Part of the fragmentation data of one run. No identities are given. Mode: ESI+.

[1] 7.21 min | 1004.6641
1004.6615:100 758.5126:5 759.5193:2 944.6368:1 945.6409:1

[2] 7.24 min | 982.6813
368.2529:100 467.3199:95 524.3422:72 340.2579:31 369.2564:23 468.3250:23 525.3459:21 255.1699:20 637.4265:20 346.2575:15 270.2170:14 516.3639:8 459.3419:8 439.3275:7 638.4301:7 341.2600:7 213.1949:7 736.5293:6 270.1827:4 526.3495:4 286.2377:4 256.1740:4 469.3274:3 347.2614:3 271.2182:3 341.2209:3 268.2251:3 441.3328:3 737.5312:3 460.3449:3 370.2599:2 456.3442:2 328.2461:2 517.3686:2

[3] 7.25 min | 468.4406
368.3516:100 311.2924:85 468.4419:32 369.3526:26 102.0929:15 312.2964:13 328.3206:12 123.1168:4 329.3238:4 370.3556:3 128.1093:2 313.2894:2 412.3838:2

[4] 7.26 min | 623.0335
540.0052:100 623.0312:99 477.9881:41 558.0159:35 475.9926:25 393.9686:24 455.9861:22 413.9765:16 415.9716:15 541.0071:13 331.9525:11 289.9428:8 351.9567:8 457.9795:6 478.9903:6 291.9375:5 373.9646:5 395.9695:5 353.9577:5 559.0128:4 329.9589:4 333.9499:4 290.9270:4 287.9465:4 269.9353:4 456.9875:4 349.9634:4 352.9427:4 391.9714:4 602.0142:4

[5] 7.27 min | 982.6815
368.2534:100 467.3222:66 524.3463:49 255.1681:33 340.2598:24 637.4260:18 525.3406:18 270.2209:16 369.2581:16 346.2615:14 468.3192:14 213.1962:11 253.1577:9 439.2859:7 184.0806:7 439.3309:7 256.1679:6 270.1672:6 638.3959:6 369.2946:6 481.2787:6 184.1492:5 522.3232:5 459.3391:5 197.1712:5 118.1200:5 169.0921:4 455.2523:4 496.3094:4 141.0756:4 728.5149:4 523.3265:4 342.2714:4 157.0273:4 943.9779:4 268.2282:4

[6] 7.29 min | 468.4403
368.3507:100 311.2931:90 468.4394:36 369.3509:25 102.0938:20 312.2950:18 328.3176:16 123.1191:12 184.1701:4 370.3640:4 412.3764:4 128.1094:4 466.3053:3 278.2037:2

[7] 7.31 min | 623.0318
623.0311:100 540.0054:95 477.9878:38 558.0161:30 393.9709:22 475.9934:20 455.9869:17 415.9719:15 541.0079:12 413.9775:12 331.9536:11 289.9441:8 351.9596:7 559.0187:5 353.9572:5 395.9665:4 373.9663:4 125.9927:4 287.9492:4 290.9264:4 478.9878:4 291.9396:4 457.9833:4 329.9593:4

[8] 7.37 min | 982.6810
368.2533:100 467.3205:73 524.3405:51 340.2578:33 270.2178:24 255.1695:22 369.2575:20 468.3235:18 346.2577:15 525.3466:14 637.4279:12 213.1966:11 459.3414:9 736.5358:8 341.2623:7 270.1817:6 516.3677:5 256.1724:5 271.2227:4 268.2303:4 469.3252:4 286.2330:4 498.3572:3 441.3312:3 370.2511:3 328.2477:3 638.4371:3 517.3689:3 381.3135:3 737.5344:3 213.1624:2 439.3231:2 341.2163:2 118.1231:2

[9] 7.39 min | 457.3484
457.3487:100 187.1474:12 215.1381:6 105.0768:5 189.1635:5 191.1023:5 165.0875:5 107.0833:4 455.3549:4 121.1111:4 177.1626:4 188.1676:3 160.1273:3 147.1234:3 454.4063:3 197.1349:3 149.0896:3 149.1245:3 193.1519:3 415.2727:3 439.3214:3 203.0989:3 279.1841:3 454.5007:3 177.0932:3 242.1680:3 166.0930:3 421.3428:3 257.2156:3 135.1210:3 202.1190:3 255.1275:3 109.0997:3 227.1033:3 331.1860:3 153.0582:3

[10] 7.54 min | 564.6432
564.6400:100 562.6186:4 312.3635:3 300.2915:2 284.3272:2 220.1694:2 340.3996:2 312.3364:2 252.2645:1 207.0976:1 107.0856:1 282.2697:1 311.3075:1 532.3665:1 284.1800:1 546.5424:1 270.1466:1 432.5194:1 249.1624:1 284.3508:1 314.2845:1 165.0656:1 466.2655:1 95.0930:1 155.1122:1 313.3750:1 377.3123:1 156.0209:1 221.1514:1 310.3083:1 145.1067:1 521.2510:1 140.0696:1 203.1765:1 423.2508:1 562.4109:1

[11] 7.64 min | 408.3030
250.1738:100 178.1178:40 173.0948:32 266.1690:31 251.1776:19 206.1508:18 150.0912:17 267.1693:17 192.1344:16 136.0719:14 248.1564:14 165.1105:13 164.1003:13 199.1432:12 191.1077:12 175.1088:10 122.0558:8 197.1312:8 133.0994:7 284.1698:7 285.1759:7 132.0930:7 269.1857:6 151.0937:6 245.1596:6 221.1722:5 211.1084:5 365.2647:5 227.1454:5 255.1292:5 149.0962:5 277.2159:5 137.0846:4 185.0699:4 108.0497:4 109.0914:4

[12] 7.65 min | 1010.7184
368.2504:100 467.3216:85 524.3448:77 340.2582:38 369.2582:26 525.3474:25 468.3289:24 255.1678:21 374.2911:20 270.2162:19 637.4305:16 213.1934:12 341.2574:8 439.3300:7 544.3895:7 638.4315:7 736.5287:6 487.3716:6 286.2363:5 469.3556:4 526.3503:4 469.3237:4 375.2977:4 268.2195:4 288.2292:3 370.2584:3 545.4068:3 271.2177:3 256.1713:3 356.2775:3 609.4419:3 367.2650:2 737.5435:2 185.1590:2 366.2319:2 383.2733:2

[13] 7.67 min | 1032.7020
758.5002:100 1030.6825:60 758.4586:50 759.5132:42 944.6245:38 467.3137:37 591.5187:35 175.1098:35 301.2079:30 1030.6136:27 601.3601:26 760.5193:26 369.2268:26 545.3000:25 427.2191:25 578.5287:25 845.5898:25 474.2968:23 659.3976:23 461.3094:23 513.3494:23 497.3508:22 351.2140:21 544.4626:21 259.2075:21 451.1824:21 395.1820:20 217.1493:20 585.3251:20 757.4175:20 165.0565:19 475.3057:19 548.3215:19 548.2651:19 359.1363:18 551.3706:18

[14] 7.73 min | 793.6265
221.1741:100 250.1758:91 184.0743:57 266.1689:25 222.1794:18 206.1503:16 150.0903:9 220.1614:9 185.0738:8 236.1591:8 164.1055:8 362.3012:7 251.1787:7 178.1224:7 165.1103:6 192.1337:5 249.1691:5 248.1609:5 791.5538:5 136.0733:5 406.3349:4 207.1606:4 123.0612:4 267.1678:3 155.0913:3 108.0395:3 209.1143:3 135.1187:3 612.4965:3 333.2625:3 334.3087:3 437.1659:3 189.0950:3 117.0831:3 179.1132:3 113.0614:3

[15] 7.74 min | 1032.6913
1032.6964:100 758.5181:5 759.5173:2 944.6412:1 760.5231:1

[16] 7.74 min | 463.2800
463.2790:100 355.2219:41 356.2270:9 373.2301:2 357.2265:2 227.1444:1 283.2437:1 374.2322:1 207.0975:1 161.1004:1

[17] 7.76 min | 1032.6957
1032.6891:100 758.5156:5 759.5222:2 944.6362:1 945.6467:1

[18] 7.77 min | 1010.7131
368.2527:100 467.3200:74 524.3436:60 340.2593:29 270.2175:27 255.1688:27 369.2562:25 468.3235:18 525.3461:14 341.2616:11 213.1935:10 637.4240:9 374.2867:9 487.3736:9 544.3913:8 736.5356:6 271.2256:6 270.1812:6 469.3315:5 286.2367:5 375.2910:5 256.1739:4 456.3438:4 526.3600:4 184.1302:4 439.3342:4 638.4301:4 545.3950:3 356.2831:3 411.3218:3 268.2244:3 153.0533:3 488.3740:3 269.2394:3 438.3317:2 231.2079:2

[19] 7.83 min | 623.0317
540.0092:100 623.0363:86 477.9918:40 558.0200:36 475.9969:26 393.9716:25 455.9883:19 413.9779:16 415.9747:12 331.9565:12 541.0124:11 289.9456:9 351.9617:8 457.9834:8 333.9489:5 269.9392:5 353.9565:5 395.9676:5 290.9301:5 309.9531:5 287.9455:5 373.9671:4 411.9833:4 559.0240:4 125.9951:4 620.7074:4 329.9608:4 478.9904:3 291.9398:3 416.9627:3 352.9435:3 311.9487:3 602.0251:3

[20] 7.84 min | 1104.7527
1104.7563:100 682.6356:12 758.5101:6 683.6506:5 684.6453:2 631.4698:2 543.3752:2 632.4720:1 760.5264:1 247.1288:1 341.2166:1 944.6435:1 629.4451:1 758.4410:1 634.4444:1 677.4166:1 95.0903:1 374.2376:1 633.4596:1 945.6391:1 193.1630:1 297.1476:1 637.3806:1 1097.1815:1 151.1186:1 546.3235:1 627.4266:1 763.4166:1 665.6267:1 1087.1254:1 328.2056:1 256.1266:1 287.2432:1 627.4595:1 685.6519:1 591.3455:1

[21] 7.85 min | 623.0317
540.0062:100 623.0330:88 477.9885:43 558.0181:34 393.9690:29 455.9870:22 475.9950:21 413.9748:18 415.9736:13 331.9540:12 541.0109:12 351.9579:9 289.9410:7 457.9860:7 478.9864:5 290.9258:5 329.9568:5 620.7039:5 287.9471:5 559.0190:5 373.9624:5 395.9652:5 353.9552:4 416.9566:4 125.9932:4 391.9774:4 291.9395:4 269.9372:4 495.9962:3 274.9287:3 349.9653:3

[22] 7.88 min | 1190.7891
1190.7898:100 758.5133:5 1188.7660:3 759.5202:2 944.6410:1 332.2884:1 524.3392:1 583.3510:1 760.5358:1 659.4066:1 567.3563:1 270.2214:1 945.6566:1 467.3259:1 631.4441:1 574.3962:1

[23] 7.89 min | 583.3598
583.3604:100 580.6270:31 109.1037:13 314.2998:12 369.2689:9 145.1021:9 118.1246:8 241.1147:7 143.1159:7 184.1369:7 300.2878:7 284.1947:6 177.0900:6 303.1181:6 169.0896:6 220.1497:6 255.1731:6 177.1337:5 284.1704:5 235.1464:5 125.0956:5 512.5083:5 302.1425:5 442.2237:5 173.0984:5 175.0759:5 321.1293:5 247.1104:5 123.1272:5 128.1084:5 270.2162:5 393.9788:5 521.3666:5 258.1071:4 482.3559:4 101.0633:4

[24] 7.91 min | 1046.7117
1046.7164:100 744.4985:9 341.1364:5 330.1737:4 507.2332:4 313.1820:4 413.2319:4 498.3109:3 276.1222:3 185.0990:3 439.2611:3 1029.5104:3 257.1446:3 309.1890:3 592.6584:3 171.1187:3 160.0614:3 509.2523:3 126.0872:3 149.0918:3 311.1642:3 362.9128:3 790.4981:3 158.9760:3 231.1160:3 410.2875:3 303.1267:3 397.2317:3 696.4706:3 129.0722:3 409.1924:3 353.2327:3 567.4124:3 525.2664:3 609.2605:3 155.9985:3

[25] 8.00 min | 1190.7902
1190.7898:100 368.2537:7 510.3172:6 574.3882:4 758.5134:4 524.3400:4 453.2957:3 637.4253:3 623.4097:2 804.5817:2 759.5137:2 288.2068:2 256.1678:2 496.3770:2 814.5682:2 599.4989:2 467.3184:2 568.3448:2 744.4902:2 990.6174:2 270.2196:2 525.3445:2 213.1946:2 368.2183:2 214.0916:2 758.4615:2 569.3397:1 468.3290:1 429.1855:1 613.4046:1 782.5408:1 462.1796:1 241.2052:1 234.1461:1 328.2528:1 687.4276:1

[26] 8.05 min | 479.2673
479.2737:100 256.2995:22 228.2681:21 125.0990:9 151.1183:7 338.3892:7 312.3710:7 226.2548:7 355.2335:7 361.1819:7 176.1165:6 107.0886:6 138.0533:6 199.1127:6 254.2967:6 437.2831:6 425.2512:6 263.1122:5 339.4017:5 153.0993:5 302.1880:5 417.3248:5

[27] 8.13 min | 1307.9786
451.3169:100 452.3205:29 469.3278:22 470.3306:6 879.6497:6 453.3229:4 880.6526:4

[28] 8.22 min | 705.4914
463.2662:100 487.2668:98 575.3555:62 617.3986:48 263.1244:32 557.3422:29 207.0997:29 488.2691:26 464.2712:26 223.1305:24 475.2664:19 391.2406:17 445.2578:17 446.2622:17 335.2170:16 577.3671:16 618.4045:15 435.2330:14 599.3961:14 335.1483:14 423.2357:13 279.1553:13 558.3495:12 340.3911:11 576.3617:11 211.0574:11 322.1388:9 349.1611:9 559.3555:9 705.4881:9 447.2653:8 209.1160:8 303.1541:8 407.2377:7 476.2641:7 247.1332:7

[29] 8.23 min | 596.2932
593.6780:100 596.2939:46 594.6833:35 592.6741:27 284.3315:4 340.3885:4 593.4216:4 285.3376:3 497.2979:3 109.1061:3 592.5984:3 593.4747:3 536.6197:2 497.2774:2 345.2798:2 199.1531:2 279.2307:2

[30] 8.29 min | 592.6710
592.6704:100 590.6579:6 340.3925:3 298.3054:2 284.3301:1 341.3925:1 282.2780:1 590.4841:1 537.3063:1 590.5817:1 293.1650:1 162.9011:1

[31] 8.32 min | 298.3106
298.3069:100 268.2909:6 296.2884:6 283.1326:6 159.0743:5 161.0971:5 236.2051:5 283.2622:4 124.1091:4

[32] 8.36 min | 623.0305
540.0056:100 623.0325:99 477.9888:39 558.0151:31 393.9699:25 455.9869:22 475.9930:19 413.9756:14 415.9706:12 331.9531:12 620.7036:11 541.0084:10 289.9421:9 351.9579:9 457.9813:8 287.9495:5 291.9361:5 353.9545:5 269.9380:5 478.9843:4 559.0151:4 373.9633:4 245.9351:4 476.9955:4 329.9584:4

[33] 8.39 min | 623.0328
623.0269:100 540.0030:99 477.9875:34 558.0125:34 475.9913:22 393.9684:22 455.9844:17 415.9707:16 620.6994:14 541.0049:14 413.9753:13 331.9517:13 351.9576:8 289.9436:7 457.9817:6 125.9917:5 353.9543:5 333.9487:5 349.9645:4 291.9395:4 287.9455:4 373.9616:4 395.9693:4

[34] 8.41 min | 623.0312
540.0056:100 623.0315:94 477.9876:42 558.0148:33 393.9687:25 475.9901:23 455.9852:18 620.7048:16 413.9749:15 415.9699:14 541.0070:12 331.9534:11 351.9587:11 457.9821:9 478.9845:7 289.9425:6 287.9482:5 333.9488:5 395.9623:4 391.9733:4 373.9611:4 329.9593:4 248.9765:4 269.9358:4 309.9485:4 349.9629:3 247.9343:3

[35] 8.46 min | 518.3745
361.1913:100 417.2528:31 305.1302:25 362.1948:20 473.3166:10 418.2561:9 249.0679:6 306.1294:4 474.3163:4 363.1973:2

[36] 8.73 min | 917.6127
259.1689:100 415.1734:73 527.2999:45 471.2362:36 528.3030:23 260.1750:21 416.1764:20 472.2403:19 563.2239:15 581.2347:11 619.2967:11 675.3570:8 219.1747:6 203.1038:6 564.2322:6 529.3085:5 267.1263:5 261.1804:5 620.2940:5 582.2429:5 731.4200:4 163.1086:4 583.3640:4 637.3142:3 417.1877:3 639.4300:3 529.2712:3 638.3037:3 565.2292:2 694.3591:2 732.4027:2 233.1588:2 693.3408:2

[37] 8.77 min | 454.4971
300.3227:100 301.3276:23 452.5156:21 282.3142:7 302.3304:3

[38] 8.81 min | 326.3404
326.3380:100 324.3264:2 284.3235:2 324.3611:1 170.1581:1 144.1421:1 285.1016:1 226.1758:1 200.1992:1 198.1804:1 239.0808:1 165.1114:1 162.9036:1 283.1013:1 256.2599:1 243.2045:1 180.1748:1 282.3131:1 185.1048:1 224.2131:1

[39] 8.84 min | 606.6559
606.6514:100 323.3297:8 267.2687:5 296.3268:4 352.3865:4 604.6306:4 203.1408:3 324.3344:3 95.0871:3 590.6479:3 315.2588:2 441.3273:2 604.6852:2 265.2452:2 284.3345:2 163.1433:2 123.1133:2 141.1231:2 134.0767:2 297.3297:1 357.3948:1 137.1349:1 213.0430:1 237.1242:1 328.3536:1 604.4528:1 501.3371:1 187.1454:1 181.1589:1 243.1546:1 325.1137:1 356.3870:1 407.1580:1 498.2797:1 140.1404:1 233.1540:1

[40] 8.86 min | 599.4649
599.4608:100 319.2215:81 320.2284:15 124.0858:13 321.2245:6 183.1357:5 109.1016:4 301.2036:4 340.3613:4 279.2347:4 112.1238:4 123.1203:4 596.6817:4 259.2448:3 596.6123:3 251.2306:3 105.0682:3 318.2084:3 312.3190:3 301.2437:3 319.1762:3 597.4616:3 169.0751:3 596.6572:3 300.2914:3 125.0823:3 133.1009:3 180.0730:3 301.1831:3 308.2910:3 431.2935:3 595.6757:3 163.0790:3 203.1402:3 563.6174:3 127.1136:2

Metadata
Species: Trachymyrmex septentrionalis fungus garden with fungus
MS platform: maXis
Strain: JKS1884
Extract: dichloromethane-methanol 2:1
Method: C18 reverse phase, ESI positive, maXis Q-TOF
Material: fungus garden
Data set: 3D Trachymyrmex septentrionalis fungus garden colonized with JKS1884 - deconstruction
